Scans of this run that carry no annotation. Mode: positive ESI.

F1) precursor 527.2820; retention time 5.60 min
89.060:71 112.115:24 114.089:14 114.100:7 122.064:8 131.074:7 133.086:100 144.078:63 166.087:10 166.095:10 177.111:48 207.066:17 210.157:9 211.078:13 211.091:7 221.134:7 221.143:10 243.120:8 331.178:8 380.166:8 509.409:9 527.278:21

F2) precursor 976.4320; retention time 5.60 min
608.236:2 671.287:2 672.291:1 727.314:1 755.316:4 756.302:1 756.334:1 772.331:4 773.327:3 875.379:1 886.407:1 887.411:1 915.399:1 931.403:2 941.389:2 942.386:1 948.423:2 949.428:2 958.411:34 959.407:35 960.402:10 976.422:100

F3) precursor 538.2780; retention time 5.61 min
114.094:16 207.067:15 265.108:100

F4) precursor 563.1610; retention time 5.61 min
112.114:61 533.168:100

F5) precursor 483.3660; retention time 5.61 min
83.088:2 100.112:14 112.110:3 114.093:3 138.128:2 166.123:14 184.133:4 265.228:41 266.213:100 267.216:11 282.254:10 282.266:3 283.239:91 284.225:44 285.227:4 300.266:40 301.264:5 448.354:18 449.363:3 465.382:4 466.367:32 467.369:7

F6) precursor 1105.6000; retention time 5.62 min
163.062:4 309.120:7 321.082:3 323.097:3 339.093:4 405.352:10 406.355:3 423.363:100 424.366:24 441.374:24 442.375:5 581.384:12 582.390:3 585.417:4 599.395:24 600.399:8 617.405:4 779.458:4 797.471:4 959.525:14 960.528:9 1105.586:3

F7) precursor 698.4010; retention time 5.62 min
146.061:20 147.113:5 173.089:1 173.098:2 198.187:4 226.182:10 227.185:2 274.153:7 274.168:1 292.167:19 293.167:1 299.140:2 371.233:1 473.241:24 474.246:5 499.330:1 517.339:100 518.343:28

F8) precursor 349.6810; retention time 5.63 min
72.081:21 84.081:13 91.055:12 112.113:5 118.066:39 119.050:3 119.074:3 120.080:3 123.045:5 128.069:3 129.103:5 130.087:11 135.067:7 136.075:3 146.061:100 147.046:2 147.064:7 147.114:10 165.056:5 173.091:5 198.186:3 245.129:4

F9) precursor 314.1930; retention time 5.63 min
123.057:2 150.066:88 151.071:4 232.145:100 233.150:12

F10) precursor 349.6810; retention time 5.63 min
72.080:24 84.082:14 91.054:7 112.112:4 118.066:42 119.073:3 120.081:3 123.045:6 128.070:5 129.102:4 130.088:12 135.066:4 135.076:3 136.073:5 136.080:4 146.060:100 147.045:3 147.065:6 147.113:6 165.054:6 173.091:5 245.129:2

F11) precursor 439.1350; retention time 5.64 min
100.114:2 111.044:2 112.112:6 112.117:3 114.092:12 121.030:3 149.024:100 150.030:4 157.051:7 189.056:37 190.059:2 207.066:66 208.062:2 208.072:4 210.149:3 213.199:2 228.161:2 247.098:11 265.107:5 266.218:2 277.074:3 296.246:3

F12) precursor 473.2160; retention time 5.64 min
84.084:5 112.109:3 112.114:9 114.093:11 118.065:13 129.104:6 130.088:3 146.060:100 147.065:10 147.104:3 147.114:10 149.024:2 173.092:10 173.105:4 210.148:4 234.117:9 265.115:5 265.225:3 275.134:2 281.171:2 292.162:9 391.225:2

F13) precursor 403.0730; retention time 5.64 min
112.111:7 112.116:5 114.091:6 149.024:100 150.033:4 157.052:7 171.005:27 171.016:5 179.030:4 183.121:4 207.065:78 208.072:5 229.048:78 230.051:7 243.072:3 255.082:5 265.111:7 286.178:5 303.200:5 303.217:4 304.190:4 326.281:5

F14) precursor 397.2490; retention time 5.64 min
83.088:15 89.059:16 96.080:12 100.112:23 103.079:23 107.050:12 112.111:80 112.117:100 114.092:85 126.092:22 157.134:42 159.152:14 166.121:11 171.114:16 196.169:27 210.149:13 213.197:35 215.055:14 266.214:17 298.094:13 316.191:14 397.246:53

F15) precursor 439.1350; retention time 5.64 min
99.008:2 112.114:7 114.093:15 121.028:2 149.024:100 150.028:4 157.050:7 189.056:29 190.057:2 196.174:2 207.066:60 208.070:4 210.148:4 210.158:2 227.177:2 247.097:9 265.115:4 277.072:4 296.247:2 326.289:2 341.250:2 378.312:4

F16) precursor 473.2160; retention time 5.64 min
84.085:7 112.111:17 114.091:14 118.066:9 118.075:4 129.100:5 130.087:6 139.092:4 146.061:100 147.060:6 147.105:4 147.113:8 173.093:14 191.140:4 207.069:7 209.164:4 210.150:5 228.156:4 265.106:11 265.118:6 292.168:13 357.179:4

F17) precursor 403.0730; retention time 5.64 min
100.116:5 112.112:21 114.092:9 120.082:4 149.024:100 150.033:4 157.058:4 171.006:31 179.035:7 185.062:4 196.175:4 207.066:79 208.065:5 229.041:22 229.051:50 230.060:5 246.925:5 255.086:5 265.106:10 304.236:7 322.168:6 322.203:13

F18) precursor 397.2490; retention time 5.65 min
89.062:18 100.110:16 100.118:17 103.075:20 112.112:100 114.091:37 126.092:9 157.137:34 166.127:13 196.170:9 209.165:15 210.149:32 213.200:11 215.047:10 225.168:11 227.171:10 266.214:11 286.105:14 298.087:12 316.185:13 380.273:10 397.249:23

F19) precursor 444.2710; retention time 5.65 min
85.029:3 90.056:6 109.031:5 112.113:100 113.118:6 114.090:4 114.100:3 127.040:14 145.051:10 152.107:6 172.134:58 187.063:8 205.069:5 234.108:3 274.167:8 280.159:4 298.168:6 316.176:35 317.181:5 332.167:3 334.188:37 335.189:4

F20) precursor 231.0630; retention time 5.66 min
105.070:3 109.020:5 125.015:69 126.020:2 150.127:7 153.047:100 154.051:5

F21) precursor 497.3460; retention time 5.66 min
112.112:7 114.092:100 196.170:9 209.166:14 210.145:19 210.157:17 213.195:10 220.185:9 227.175:9 228.157:18 268.217:20 268.714:9 275.209:9 276.727:12 322.244:9 323.240:8 324.759:16 325.258:10 326.280:7 333.265:7 341.245:14 397.303:9

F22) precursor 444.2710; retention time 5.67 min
69.070:6 112.112:100 114.093:27 115.097:6 127.040:14 142.123:5 145.048:7 172.133:46 187.061:13 196.174:3 205.070:6 209.172:5 210.153:6 213.199:4 234.097:3 274.174:9 280.158:5 316.177:32 330.229:8 332.181:5 334.188:29 439.366:4

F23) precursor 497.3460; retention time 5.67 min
100.115:13 112.113:10 114.092:100 115.095:9 166.122:8 196.171:19 209.167:14 210.149:31 212.174:8 227.175:8 228.159:22 228.170:8 266.212:9 268.214:24 268.715:12 276.727:9 323.238:10 324.761:17 341.243:17 397.305:9 435.336:11 439.370:9

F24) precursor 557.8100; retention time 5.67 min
87.044:4 89.060:74 122.065:7 131.068:4 133.086:100 134.090:7 144.077:85 166.089:50 177.112:44 178.117:6 188.103:23 210.116:6 221.133:5 221.144:10 221.152:4 265.164:5 309.195:5 341.256:5

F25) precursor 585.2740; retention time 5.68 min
118.065:1 120.081:50 127.114:3 146.061:13 147.067:1 156.139:5 164.071:1 177.103:3 184.133:37 203.083:4 221.093:100 222.097:10 228.164:1 303.200:2 303.214:2 329.189:6 330.205:2 404.220:4 404.232:1 568.292:1 585.280:1

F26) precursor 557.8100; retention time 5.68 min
87.044:7 89.060:69 122.062:6 133.086:89 134.094:3 144.076:100 166.092:55 177.114:56 188.103:22 210.123:3 210.152:4 221.139:14 232.130:3 265.165:5 375.197:4 523.278:4 557.802:76

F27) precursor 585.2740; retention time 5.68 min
103.053:2 118.063:1 120.081:48 121.086:2 127.110:3 146.060:11 156.137:6 156.146:3 177.102:3 184.134:35 185.135:2 203.082:4 207.071:1 221.092:100 222.098:8 222.113:2 303.212:3 329.185:4 330.192:2 404.218:4 568.294:3 585.280:2

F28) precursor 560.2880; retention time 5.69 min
560.308:100 560.372:1

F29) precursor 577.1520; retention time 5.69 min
89.060:97 112.115:100 114.092:94 133.085:83 341.247:82

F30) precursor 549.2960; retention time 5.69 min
89.057:15 89.062:39 112.109:22 112.115:25 114.093:32 133.085:33 133.093:13 144.073:16 144.082:14 157.085:16 166.092:28 177.112:26 177.150:16 188.107:15 207.073:24 210.151:23 221.137:15 251.087:24 268.219:14 419.262:13 532.352:15 549.297:100

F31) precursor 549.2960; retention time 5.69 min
89.060:71 112.112:73 113.117:18 114.095:44 133.089:100 144.077:79 166.090:26 177.112:23 178.126:19 207.069:21 210.114:16 210.125:30 235.097:16 238.138:17 251.186:19 283.136:22 322.257:19 375.156:16 385.210:17 407.227:17 421.252:23 505.271:16

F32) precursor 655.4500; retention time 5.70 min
114.091:8 210.147:6 228.160:16 266.213:6 340.262:4 341.244:20 358.267:6 392.289:6 393.275:11 397.307:7 398.315:4 410.304:5 411.287:16 414.333:27 454.330:15 510.392:6 523.388:7 524.371:42 525.374:13 619.453:8 637.455:100 638.459:30

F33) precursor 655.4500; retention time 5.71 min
114.092:6 210.150:11 228.160:17 266.211:5 341.246:21 392.298:8 393.275:10 393.295:4 397.307:9 410.312:4 411.286:18 414.334:16 454.330:11 455.340:4 492.387:3 510.388:7 523.390:7 524.371:31 525.379:7 619.444:11 637.454:100 638.457:39

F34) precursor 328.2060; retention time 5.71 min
83.084:4 96.084:4 100.113:22 101.116:5 106.068:5 111.044:5 112.120:6 114.092:100 138.136:5 147.052:4 148.038:7 166.123:20 182.153:11 209.171:5 229.097:6 229.112:6 246.156:4 247.140:11 247.152:9 257.140:4 265.231:4 266.213:8

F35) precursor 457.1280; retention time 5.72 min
89.061:10 101.062:4 103.075:15 105.057:4 114.092:8 147.103:13 187.062:4 210.156:4 217.068:15 247.079:33 248.086:4 277.090:61 278.093:6 307.101:83 337.110:91 338.116:11 367.121:100 368.123:11 397.132:98 398.134:11 427.143:83 428.141:8

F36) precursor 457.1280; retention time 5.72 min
59.049:5 89.061:17 103.077:15 112.113:5 114.093:5 147.104:10 161.121:7 217.067:17 247.079:27 277.089:53 307.101:77 308.102:5 337.111:100 338.113:6 367.122:96 368.119:9 368.139:5 397.131:91 398.136:9 427.143:75 428.143:8 428.163:5

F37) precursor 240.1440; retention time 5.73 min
102.039:4 129.071:5 158.096:11 170.095:4 171.105:16 172.109:5 182.097:20 184.108:6 196.113:26 197.113:4 197.125:8 210.129:100 211.131:20 211.144:5 224.144:25 224.156:11 225.151:53 226.151:5

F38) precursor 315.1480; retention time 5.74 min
107.051:26 135.080:100 178.075:30 215.155:27 233.120:27 233.166:41 255.151:38 255.162:47 255.173:35 266.248:26

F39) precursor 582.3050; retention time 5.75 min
581.348:1 582.323:100 582.376:1

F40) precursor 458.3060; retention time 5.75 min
59.049:25 89.061:78 101.062:20 103.075:73 103.082:24 112.114:31 114.093:17 117.090:11 120.079:15 133.082:8 133.090:23 147.101:100 148.106:9 161.118:43 177.125:10 180.140:8 205.142:10 207.062:9 210.152:13 223.157:13 268.225:10 340.256:8

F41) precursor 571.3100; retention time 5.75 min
89.060:60 112.112:17 133.087:100 144.078:79 166.088:24 173.097:13 177.112:39 177.120:13 188.101:25 219.159:9 221.134:10 221.150:11 245.132:9 287.151:14 391.234:14 508.213:8

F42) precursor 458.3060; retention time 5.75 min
59.050:8 87.046:7 89.059:52 101.060:25 103.077:100 104.084:6 112.110:15 112.118:20 114.093:15 120.082:7 133.086:18 147.102:71 148.103:6 161.118:9 179.111:7 205.143:10 223.154:6 306.190:6 306.811:9 440.282:12 441.252:8 441.297:7

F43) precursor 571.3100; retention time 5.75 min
89.059:86 100.118:12 112.111:16 114.093:22 122.062:26 133.084:90 133.091:79 141.122:11 144.077:100 166.090:43 167.149:10 177.111:87 188.101:26 221.137:18 245.130:24 375.209:9 391.234:27 393.235:17 405.319:11 522.317:12 571.318:69

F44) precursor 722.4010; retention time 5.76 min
118.065:1 146.061:7 147.113:2 173.090:1 222.184:2 250.181:4 251.185:1 274.158:2 275.142:1 292.167:5 293.179:1 473.241:8 474.248:2 523.337:1 541.338:35 542.345:10 722.412:100

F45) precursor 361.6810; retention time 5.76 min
72.081:16 84.080:9 91.054:11 105.069:4 112.111:6 118.066:35 119.052:6 120.081:4 129.103:9 130.086:14 135.069:10 136.073:7 136.084:7 146.060:100 147.065:8 147.113:5 165.056:5 173.098:4 222.184:8 245.131:4 261.104:3 292.170:4

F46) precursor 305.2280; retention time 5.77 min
141.102:68 142.109:4 223.144:6 223.180:100 224.187:8

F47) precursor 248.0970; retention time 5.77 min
77.040:3 79.055:10 83.085:1 105.033:7 105.040:2 121.029:14 123.045:10 148.041:1 149.024:100 150.027:4 166.050:38 167.051:2

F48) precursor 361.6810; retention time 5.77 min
72.081:22 84.080:9 84.086:5 91.054:12 112.111:8 114.095:6 118.064:40 119.071:5 123.040:5 129.105:10 135.068:8 146.060:100 147.056:5 147.114:8 173.091:5 200.105:7 222.181:4 222.194:5 261.106:9 280.171:4 281.129:4 292.164:4

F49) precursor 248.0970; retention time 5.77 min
77.039:4 79.054:10 105.035:11 105.079:1 121.029:15 122.033:2 123.046:13 124.048:1 148.039:2 149.023:100 150.026:5 166.050:44 167.052:2

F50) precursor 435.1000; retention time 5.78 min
112.113:2 114.093:2 149.024:24 171.005:15 207.065:29 208.068:2 229.048:100 230.052:9

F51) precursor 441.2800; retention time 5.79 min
89.058:38 103.076:26 109.066:53 112.112:95 113.059:32 114.091:100 114.101:27 115.037:23 133.086:23 153.059:53 165.090:83 165.099:69 167.068:27 203.108:23 210.146:42 210.159:51 228.156:25 259.134:38 268.715:28 357.165:40 357.183:26 441.274:94

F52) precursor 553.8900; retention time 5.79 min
100.112:14 112.113:16 114.093:100 196.170:17 209.165:13 210.150:29 227.176:24 228.161:49 266.215:19 268.217:16 340.260:13 341.241:39 397.303:16 409.326:13 416.322:16 454.335:15 472.860:16 481.375:30 481.872:21 488.366:13 544.902:15 545.399:20

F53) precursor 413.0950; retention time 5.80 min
112.115:100 114.089:11 114.096:26 120.084:8 135.083:9 149.023:29 149.032:13 179.119:8 196.174:7 213.210:7 227.185:12 242.213:16 242.224:19 243.104:7 274.179:8 297.043:9 302.233:7 313.192:7 314.171:10 332.130:19 332.193:7 395.160:8

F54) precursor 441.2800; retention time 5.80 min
83.086:13 89.060:32 100.111:16 107.053:13 109.068:30 112.112:41 113.059:19 114.092:100 147.102:14 153.060:38 165.093:60 167.073:28 182.154:24 184.167:13 209.164:21 210.151:54 228.158:26 243.100:14 259.130:36 266.213:26 339.157:33 357.171:34

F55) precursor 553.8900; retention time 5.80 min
100.114:17 112.113:18 114.092:100 184.132:34 209.165:28 210.148:68 227.177:22 228.160:60 266.212:12 268.211:21 324.751:13 340.260:21 341.243:44 359.776:12 409.328:16 416.330:13 424.827:14 481.379:20 481.870:24 482.375:13 544.907:22 545.397:15

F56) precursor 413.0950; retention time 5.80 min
100.120:7 112.112:100 113.118:9 114.087:15 114.096:18 123.089:10 135.082:10 138.128:12 142.122:15 146.097:10 149.025:21 149.072:11 166.130:10 167.082:14 189.058:9 199.109:9 207.066:7 297.040:12 331.196:7 331.211:7 396.243:9 396.320:7

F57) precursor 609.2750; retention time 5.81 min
103.053:1 120.081:39 121.085:2 146.060:13 164.071:1 177.102:2 180.139:20 181.142:1 203.081:2 208.134:40 209.137:4 221.092:100 222.095:10 327.207:6 353.187:4 428.218:8 429.223:1

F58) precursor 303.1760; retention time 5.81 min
121.040:13 139.050:27 149.024:2 177.139:2 203.118:1 221.129:100 221.166:1 222.131:10

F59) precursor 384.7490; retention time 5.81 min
83.086:3 96.081:3 100.113:18 112.110:2 112.115:2 114.092:100 115.096:5 132.103:2 166.124:7 182.150:3 182.160:4 196.170:8 209.162:4 209.173:3 210.150:20 213.196:3 227.178:3 228.161:5 265.228:4 266.213:10 288.271:3 379.294:5

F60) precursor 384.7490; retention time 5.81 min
83.088:5 100.111:16 112.112:6 114.091:100 115.096:6 128.072:6 166.120:4 182.153:7 196.171:8 209.162:4 209.171:4 210.152:14 213.196:3 228.157:6 248.216:3 266.211:11 266.225:4 282.254:2 341.255:3 378.311:4 379.295:7 380.306:3

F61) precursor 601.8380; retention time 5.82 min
89.060:65 112.109:5 112.117:4 114.089:4 117.091:3 131.077:4 133.086:92 134.091:5 144.077:100 151.064:5 166.090:67 177.113:49 188.103:36 210.118:24 221.136:5 221.146:14 287.146:5 309.193:6

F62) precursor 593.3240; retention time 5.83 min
89.060:59 109.035:8 112.113:17 133.087:100 134.093:11 144.077:82 166.090:50 177.113:61 188.104:17 189.166:8 221.143:13 243.124:9 287.148:7 300.121:7 449.254:8 523.284:7 530.637:9 593.325:98

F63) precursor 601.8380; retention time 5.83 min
89.060:62 112.114:6 121.051:15 133.086:86 135.065:6 144.077:100 166.090:61 177.112:43 188.103:38 195.086:6 210.117:27 221.137:16 222.148:5 225.099:8 265.167:8

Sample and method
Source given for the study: cover crops
Study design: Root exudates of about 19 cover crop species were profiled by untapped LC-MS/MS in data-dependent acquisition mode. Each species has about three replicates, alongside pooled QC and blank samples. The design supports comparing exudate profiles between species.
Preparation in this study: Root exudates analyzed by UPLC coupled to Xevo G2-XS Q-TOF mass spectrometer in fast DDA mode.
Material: root exudate
Title: CoverCrop RootExudates LCMS/MS DDA
